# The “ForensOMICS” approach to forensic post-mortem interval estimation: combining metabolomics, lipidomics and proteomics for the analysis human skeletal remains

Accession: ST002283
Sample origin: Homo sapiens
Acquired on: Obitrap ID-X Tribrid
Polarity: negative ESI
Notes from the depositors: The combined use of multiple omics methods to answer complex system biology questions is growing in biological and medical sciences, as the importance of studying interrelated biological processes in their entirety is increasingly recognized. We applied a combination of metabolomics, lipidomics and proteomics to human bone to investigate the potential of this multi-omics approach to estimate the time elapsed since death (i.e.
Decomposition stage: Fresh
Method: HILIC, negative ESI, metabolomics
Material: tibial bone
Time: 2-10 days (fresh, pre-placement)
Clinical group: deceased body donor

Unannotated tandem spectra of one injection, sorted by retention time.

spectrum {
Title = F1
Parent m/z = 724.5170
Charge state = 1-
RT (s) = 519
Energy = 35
#Ion m/z,Height (%)
89.972,20
92.939,22
95.016,21
100.934,100
115.921,45
122.925,23
158.976,80
165.049,21
187.897,22
216.755,26
313.709,21
538.456,26
596.197,24
689.556,25
}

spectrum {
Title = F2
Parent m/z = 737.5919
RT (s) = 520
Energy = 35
#Ion m/z,Height (%)
97.065,79
101.101,42
103.871,44
115.032,50
116.006,47
126.126,51
128.862,60
149.116,68
257.015,66
342.703,75
403.200,75
716.202,100
}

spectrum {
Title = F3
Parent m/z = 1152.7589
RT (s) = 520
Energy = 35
#Ion m/z,Height (%)
108.897,10
256.181,15
274.306,16
392.428,18
497.400,18
569.952,18
578.739,17
689.623,18
740.498,18
773.245,19
787.831,17
795.149,19
800.275,17
866.361,19
957.110,17
1106.750,100
}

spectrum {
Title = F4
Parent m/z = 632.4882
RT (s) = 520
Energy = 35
#Ion m/z,Height (%)
344.367,4
356.279,100
487.385,4
549.003,4
611.824,5
}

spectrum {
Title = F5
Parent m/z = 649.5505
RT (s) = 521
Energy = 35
#Ion m/z,Height (%)
84.009,74
98.987,80
132.830,75
135.047,70
176.228,81
322.198,75
483.811,90
516.542,84
566.536,100
}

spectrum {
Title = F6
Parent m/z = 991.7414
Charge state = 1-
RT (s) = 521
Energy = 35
#Ion m/z,Height (%)
110.022,22
112.985,32
279.231,34
281.247,100
346.948,36
428.202,40
473.996,32
608.380,32
}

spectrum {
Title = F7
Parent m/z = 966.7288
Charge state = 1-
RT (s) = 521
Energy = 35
#Ion m/z,Height (%)
157.151,79
237.034,93
258.021,96
279.232,90
363.729,100
422.400,96
459.896,89
}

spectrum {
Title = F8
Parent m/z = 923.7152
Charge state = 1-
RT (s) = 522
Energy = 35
#Ion m/z,Height (%)
100.119,59
114.870,64
115.050,51
175.819,77
188.921,74
259.959,78
259.989,97
312.137,75
496.457,100
513.023,99
}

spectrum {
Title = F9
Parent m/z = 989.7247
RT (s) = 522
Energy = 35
#Ion m/z,Height (%)
98.938,9
99.054,9
107.845,11
126.133,13
137.927,14
139.112,14
254.320,16
279.231,30
281.247,100
295.310,17
298.330,17
528.367,18
649.596,18
853.660,23
925.712,20
}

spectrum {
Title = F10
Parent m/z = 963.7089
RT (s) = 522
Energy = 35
#Ion m/z,Height (%)
96.054,26
119.131,24
124.874,31
127.092,27
137.164,36
253.217,47
255.231,80
270.150,40
281.247,100
350.832,38
804.952,43
815.577,40
}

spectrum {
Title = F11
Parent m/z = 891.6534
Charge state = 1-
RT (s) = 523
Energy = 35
#Ion m/z,Height (%)
102.897,19
115.034,20
124.970,21
130.061,21
138.828,22
211.790,29
244.129,27
281.247,100
549.662,34
827.639,67
}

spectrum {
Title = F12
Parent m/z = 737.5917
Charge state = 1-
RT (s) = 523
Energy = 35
#Ion m/z,Height (%)
97.065,51
125.860,44
129.911,43
191.162,53
246.295,54
293.746,59
308.363,58
340.017,55
407.480,58
441.100,58
503.980,77
521.554,59
559.274,63
559.469,64
596.322,63
637.321,55
670.618,58
737.590,100
}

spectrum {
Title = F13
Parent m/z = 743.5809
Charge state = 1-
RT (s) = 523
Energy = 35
#Ion m/z,Height (%)
90.077,14
150.169,18
154.804,20
181.046,20
248.130,27
321.188,23
521.058,31
565.282,30
697.381,100
}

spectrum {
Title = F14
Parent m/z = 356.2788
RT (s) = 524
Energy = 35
#Ion m/z,Height (%)
74.009,44
86.094,55
164.138,56
168.150,53
304.248,56
315.046,62
356.278,100
}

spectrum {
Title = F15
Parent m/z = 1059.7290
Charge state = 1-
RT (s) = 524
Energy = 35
#Ion m/z,Height (%)
112.985,61
135.853,63
403.217,84
521.922,100
681.118,82
933.107,83
}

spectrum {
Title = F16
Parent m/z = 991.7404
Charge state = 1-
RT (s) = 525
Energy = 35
#Ion m/z,Height (%)
100.128,9
102.917,9
112.985,16
120.123,11
137.096,17
150.858,15
278.872,19
279.231,62
281.247,100
787.475,23
}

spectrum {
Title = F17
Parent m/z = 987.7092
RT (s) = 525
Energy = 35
#Ion m/z,Height (%)
103.027,6
105.854,6
106.080,7
106.978,6
114.034,6
122.870,8
133.872,7
139.962,7
192.029,9
279.232,65
281.247,100
307.795,11
534.801,11
545.998,11
617.196,11
837.659,14
865.653,31
941.781,47
}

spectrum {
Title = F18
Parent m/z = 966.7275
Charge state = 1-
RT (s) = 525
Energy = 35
#Ion m/z,Height (%)
99.074,51
138.950,67
148.083,63
152.996,64
153.816,76
154.851,75
190.036,85
279.232,84
486.533,93
558.558,99
561.206,98
774.967,95
833.061,100
}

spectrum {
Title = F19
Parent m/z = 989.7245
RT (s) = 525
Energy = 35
#Ion m/z,Height (%)
116.055,16
122.112,22
173.148,23
174.830,25
181.170,21
211.004,27
279.231,68
281.247,100
344.418,30
684.309,28
857.110,34
943.786,44
}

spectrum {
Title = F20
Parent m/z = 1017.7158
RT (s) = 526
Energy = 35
#Ion m/z,Height (%)
106.906,32
112.985,100
114.906,28
126.141,26
131.117,32
138.006,27
324.791,38
325.048,45
352.745,41
395.133,43
435.310,43
522.970,47
694.199,42
928.592,43
}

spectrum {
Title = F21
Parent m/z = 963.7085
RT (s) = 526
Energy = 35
#Ion m/z,Height (%)
98.863,18
102.119,16
103.984,20
108.861,20
122.850,24
139.945,24
219.138,29
219.934,30
250.729,33
253.216,41
255.232,100
281.247,91
289.180,28
550.647,40
799.605,37
}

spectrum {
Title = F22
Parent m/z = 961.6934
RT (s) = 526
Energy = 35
#Ion m/z,Height (%)
101.138,21
108.914,27
151.184,28
154.992,33
189.997,28
253.215,48
255.232,93
279.232,45
281.247,100
291.767,37
324.177,41
529.396,34
611.117,36
897.676,66
}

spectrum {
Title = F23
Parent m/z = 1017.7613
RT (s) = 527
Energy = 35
#Ion m/z,Height (%)
101.875,19
112.985,100
116.063,22
138.171,29
414.821,34
542.757,42
603.844,37
659.506,35
}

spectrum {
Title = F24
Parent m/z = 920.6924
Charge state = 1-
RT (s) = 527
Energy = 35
#Ion m/z,Height (%)
100.933,8
115.920,8
126.076,5
129.865,5
148.837,5
161.149,5
294.225,7
529.715,9
574.295,8
617.617,7
619.904,9
741.604,17
742.607,100
794.557,9
874.704,38
}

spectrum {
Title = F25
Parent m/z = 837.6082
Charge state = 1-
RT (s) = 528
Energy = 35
#Ion m/z,Height (%)
95.026,43
134.109,65
135.953,58
179.135,71
251.127,74
288.891,82
513.401,94
707.240,100
793.620,84
}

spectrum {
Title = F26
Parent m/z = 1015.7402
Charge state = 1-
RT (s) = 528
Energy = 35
#Ion m/z,Height (%)
108.899,42
112.985,100
127.007,38
197.118,48
201.147,48
247.848,49
263.826,54
272.758,52
282.937,57
503.423,62
633.978,80
753.043,52
790.698,52
971.715,61
}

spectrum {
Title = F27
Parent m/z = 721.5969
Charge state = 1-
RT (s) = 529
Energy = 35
#Ion m/z,Height (%)
97.066,43
179.078,37
327.119,38
334.935,40
437.122,40
629.523,38
695.207,41
721.602,100
}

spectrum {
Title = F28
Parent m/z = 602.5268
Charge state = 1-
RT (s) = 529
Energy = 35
#Ion m/z,Height (%)
78.060,72
131.938,83
139.998,100
199.067,70
212.158,72
289.929,95
476.260,82
543.418,92
}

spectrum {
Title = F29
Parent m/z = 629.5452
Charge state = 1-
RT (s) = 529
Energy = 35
#Ion m/z,Height (%)
82.979,89
98.046,100
134.174,90
279.847,89
288.936,100
290.059,84
474.328,94
}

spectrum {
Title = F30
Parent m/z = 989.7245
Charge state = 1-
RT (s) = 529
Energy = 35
#Ion m/z,Height (%)
279.231,42
281.247,100
308.065,22
381.208,28
387.794,25
470.991,24
487.830,29
721.016,25
947.797,29
}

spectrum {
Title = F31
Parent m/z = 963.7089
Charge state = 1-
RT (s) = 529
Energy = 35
#Ion m/z,Height (%)
134.971,16
145.006,15
230.970,20
253.216,31
255.231,75
279.231,37
281.247,100
343.911,20
357.444,20
381.456,20
683.808,22
775.676,27
777.557,32
795.061,22
795.563,27
}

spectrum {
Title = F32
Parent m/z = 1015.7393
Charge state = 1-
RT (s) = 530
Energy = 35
#Ion m/z,Height (%)
101.024,3
107.857,2
107.860,3
390.372,6
522.323,2
564.424,3
635.186,2
646.610,6
808.663,4
970.715,100
}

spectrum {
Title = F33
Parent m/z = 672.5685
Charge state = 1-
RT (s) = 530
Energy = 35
#Ion m/z,Height (%)
128.107,86
141.911,75
170.211,79
219.133,77
256.899,69
471.826,70
495.057,68
543.023,73
672.569,100
}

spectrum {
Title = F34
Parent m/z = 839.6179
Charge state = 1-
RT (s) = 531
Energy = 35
#Ion m/z,Height (%)
94.072,36
94.076,53
94.933,36
104.872,42
288.361,79
319.740,73
327.977,94
333.155,86
565.457,100
703.561,81
738.190,93
}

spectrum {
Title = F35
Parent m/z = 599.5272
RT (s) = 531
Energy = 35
#Ion m/z,Height (%)
112.084,18
138.834,20
178.148,19
284.999,19
315.853,18
463.272,100
553.320,40
}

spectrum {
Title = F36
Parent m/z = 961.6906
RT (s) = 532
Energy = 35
#Ion m/z,Height (%)
98.870,44
107.019,45
119.144,54
133.986,60
138.949,63
140.832,66
153.990,64
160.894,71
224.196,73
255.231,96
279.230,89
281.247,82
342.138,92
427.111,77
559.014,81
842.497,82
888.250,100
924.094,85
}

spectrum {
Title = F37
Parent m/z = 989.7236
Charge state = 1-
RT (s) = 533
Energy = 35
#Ion m/z,Height (%)
100.998,9
107.937,10
122.876,11
169.098,16
264.221,15
279.232,37
281.247,100
324.175,16
377.082,14
433.932,17
438.672,16
444.788,17
576.908,18
588.188,16
925.703,40
}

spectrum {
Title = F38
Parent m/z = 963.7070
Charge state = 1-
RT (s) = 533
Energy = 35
#Ion m/z,Height (%)
99.058,15
107.854,16
120.022,18
144.863,19
154.995,22
195.977,26
205.213,26
253.216,37
255.231,100
281.248,71
491.866,29
723.685,31
795.563,37
799.604,36
846.729,29
899.682,43
}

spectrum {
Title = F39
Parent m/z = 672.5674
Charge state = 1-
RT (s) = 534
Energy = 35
#Ion m/z,Height (%)
87.016,65
90.898,62
118.107,72
122.850,68
206.246,76
208.101,63
506.544,70
542.034,100
}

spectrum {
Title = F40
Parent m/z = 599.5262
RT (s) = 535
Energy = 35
#Ion m/z,Height (%)
125.014,16
159.078,16
203.204,16
219.794,18
463.272,100
553.322,30
560.807,20
}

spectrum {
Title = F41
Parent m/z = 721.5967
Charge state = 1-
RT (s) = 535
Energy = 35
#Ion m/z,Height (%)
96.866,42
97.065,61
116.152,45
147.852,43
151.111,45
201.880,42
206.989,43
370.405,46
381.401,57
453.738,52
453.893,43
552.983,40
596.235,47
675.571,54
704.876,48
721.597,100
}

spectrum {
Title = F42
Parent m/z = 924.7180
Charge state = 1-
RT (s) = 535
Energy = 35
#Ion m/z,Height (%)
94.014,25
105.892,25
112.985,84
136.868,36
192.852,51
209.222,41
260.252,53
356.769,49
568.484,54
654.276,55
797.650,100
}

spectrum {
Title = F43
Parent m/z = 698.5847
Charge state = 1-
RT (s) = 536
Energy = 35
#Ion m/z,Height (%)
87.864,82
182.135,81
295.990,100
305.858,89
309.065,92
662.654,98
}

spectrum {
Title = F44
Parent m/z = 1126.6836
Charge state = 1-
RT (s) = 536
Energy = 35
#Ion m/z,Height (%)
112.985,58
279.083,60
822.422,55
944.693,100
}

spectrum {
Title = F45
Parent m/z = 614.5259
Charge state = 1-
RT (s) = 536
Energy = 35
#Ion m/z,Height (%)
301.719,94
342.915,79
373.419,93
494.001,75
549.234,100
}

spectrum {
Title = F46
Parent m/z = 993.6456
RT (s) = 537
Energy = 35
#Ion m/z,Height (%)
112.985,100
180.972,25
215.267,10
241.941,9
256.759,9
281.248,10
283.261,10
288.925,10
322.038,12
404.676,9
453.473,12
466.300,10
477.060,12
573.253,11
579.861,11
797.650,92
947.187,11
947.712,21
}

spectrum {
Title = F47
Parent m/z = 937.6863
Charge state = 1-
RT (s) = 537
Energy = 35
#Ion m/z,Height (%)
98.103,16
150.140,19
211.778,22
383.980,29
432.073,33
893.625,100
898.135,33
}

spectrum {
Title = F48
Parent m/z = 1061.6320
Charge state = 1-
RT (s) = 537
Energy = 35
#Ion m/z,Height (%)
102.131,8
112.985,100
122.837,12
125.946,11
136.934,12
140.820,11
180.973,12
191.841,14
206.128,17
248.959,31
385.365,16
566.351,15
797.654,20
1015.823,22
}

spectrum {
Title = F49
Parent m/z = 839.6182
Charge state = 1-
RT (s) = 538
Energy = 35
#Ion m/z,Height (%)
89.873,61
121.938,74
254.175,89
281.249,100
}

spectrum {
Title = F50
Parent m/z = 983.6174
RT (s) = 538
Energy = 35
#Ion m/z,Height (%)
102.956,44
108.911,14
123.034,19
142.051,19
164.056,21
200.766,28
248.091,22
268.003,22
281.247,64
298.992,24
313.784,21
788.780,24
797.649,100
}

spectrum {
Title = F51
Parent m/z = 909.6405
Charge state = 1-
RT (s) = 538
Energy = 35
#Ion m/z,Height (%)
96.959,93
96.962,13
108.040,19
121.865,15
213.195,22
241.292,23
255.907,25
617.180,29
617.271,27
654.574,24
909.637,100
}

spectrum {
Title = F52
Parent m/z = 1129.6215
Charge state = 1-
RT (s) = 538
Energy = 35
#Ion m/z,Height (%)
112.985,100
155.036,32
173.081,31
174.034,29
248.959,55
253.172,33
266.182,34
475.852,38
587.459,40
}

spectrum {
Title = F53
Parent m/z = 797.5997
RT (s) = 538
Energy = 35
#Ion m/z,Height (%)
89.096,10
94.924,10
121.120,10
147.140,12
148.192,14
151.812,14
168.042,22
199.923,17
340.948,16
351.890,19
606.358,18
619.403,100
655.505,19
676.174,17
750.088,18
751.499,55
751.608,20
779.698,19
}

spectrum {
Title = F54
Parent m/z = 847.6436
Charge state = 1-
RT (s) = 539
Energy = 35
#Ion m/z,Height (%)
168.042,14
797.651,100
}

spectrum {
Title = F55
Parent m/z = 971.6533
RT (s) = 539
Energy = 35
#Ion m/z,Height (%)
100.941,11
121.139,13
128.081,12
130.983,46
158.978,42
159.961,15
161.027,13
185.779,16
281.247,100
354.999,20
473.393,19
648.671,20
709.431,21
907.698,61
}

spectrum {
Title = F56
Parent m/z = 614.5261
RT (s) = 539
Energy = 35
#Ion m/z,Height (%)
113.124,80
167.902,91
212.156,79
239.760,91
344.965,91
361.403,92
472.381,100
537.376,96
}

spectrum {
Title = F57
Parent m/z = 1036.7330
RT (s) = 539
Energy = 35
#Ion m/z,Height (%)
100.016,45
112.985,64
147.074,68
168.122,62
187.859,71
202.794,77
212.790,77
232.862,71
336.888,87
344.392,81
410.285,77
503.491,91
569.722,100
679.014,97
758.471,83
}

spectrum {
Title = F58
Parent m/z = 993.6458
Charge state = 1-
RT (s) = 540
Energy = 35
#Ion m/z,Height (%)
112.985,100
113.083,3
122.834,4
130.896,3
133.824,4
180.972,21
212.913,4
227.926,4
231.791,4
241.781,4
248.890,4
279.333,4
281.247,13
298.088,4
320.739,5
334.032,4
797.651,100
957.813,5
}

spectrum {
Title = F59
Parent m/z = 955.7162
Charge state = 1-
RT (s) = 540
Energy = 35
#Ion m/z,Height (%)
116.023,5
116.959,6
195.034,7
281.785,9
415.802,9
525.056,10
610.467,10
777.544,40
801.930,9
819.582,24
856.387,9
909.646,100
934.599,10
947.475,10
}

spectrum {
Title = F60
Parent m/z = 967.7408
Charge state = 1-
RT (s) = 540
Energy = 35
#Ion m/z,Height (%)
96.970,9
105.971,8
112.985,100
113.108,12
165.151,15
180.972,14
209.117,38
255.231,59
281.247,81
447.508,18
490.488,15
654.155,16
771.636,51
}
